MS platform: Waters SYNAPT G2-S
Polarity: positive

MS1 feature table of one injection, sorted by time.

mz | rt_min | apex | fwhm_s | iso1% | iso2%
192.9322 | 2.92 | 5.0e2 | 64 | - | -
246.8934 | 2.92 | 4.3e2 | 56 | - | -
308.8649 | 2.92 | 3.1e2 | 40 | - | -
218.8670 | 2.92 | 1.8e2 | 56 | - | -
133.9737 | 2.92 | 1.3e2 | 32 | - | -
116.9732 | 2.98 | 5.5e2 | 51 | - | -
241.8830 | 2.98 | 4.9e2 | 85 | - | -
168.9173 | 2.98 | 3.1e2 | 64 | - | -
258.8855 | 2.98 | 2.8e2 | 28 | - | -
653.8240 | 2.98 | 2.8e2 | 33 | - | -
237.1085 | 2.98 | 2.2e2 | 48 | - | -
128.9505 | 2.98 | 2.0e2 | 71 | - | -
166.9584 | 3.06 | 3.9e2 | 93 | - | -
217.8594 | 3.06 | 3.8e2 | 236 | - | -
197.9067 | 3.06 | 3.5e2 | 48 | - | -
178.9095 | 3.06 | 2.8e2 | 64 | - | -
105.9543 | 3.06 | 2.8e2 | 32 | - | -
288.8627 | 3.06 | 2.1e2 | 121 | - | -
159.9567 | 3.12 | 4.8e2 | 140 | - | -
137.9640 | 3.12 | 4.1e2 | 126 | - | -
108.9612 | 3.12 | 3.8e2 | 73 | - | -
100.5099 | 3.12 | 3.4e2 | 134 | - | -
182.9613 | 3.12 | 2.5e2 | 141 | - | -
127.9792 | 3.12 | 2.3e2 | 23 | - | -
142.9864 | 3.12 | 2.2e2 | 48 | - | -
385.2729 | 3.12 | 2.2e2 | 81 | - | -
191.9318 | 3.20 | 1.1e3 | 28 | - | -
197.9163 | 3.20 | 7.6e2 | 68 | - | -
101.9401 | 3.20 | 6.3e2 | 88 | - | -
133.9116 | 3.20 | 5.4e2 | 45 | - | -
282.2209 | 3.20 | 4.7e2 | 35 | - | -
112.9672 | 3.20 | 3.4e2 | 28 | - | -
210.9408 | 3.20 | 3.0e2 | 28 | - | -
140.9710 | 3.20 | 2.0e2 | 16 | - | -
308.8701 | 3.20 | 1.7e2 | 25 | - | -
138.9636 | 3.26 | 5.7e2 | 116 | - | -
237.9370 | 3.26 | 5.2e2 | 41 | - | -
246.8960 | 3.26 | 5.1e2 | 25 | - | -
193.1313 | 3.26 | 4.4e2 | 28 | - | -
250.9519 | 3.26 | 3.7e2 | 28 | - | -
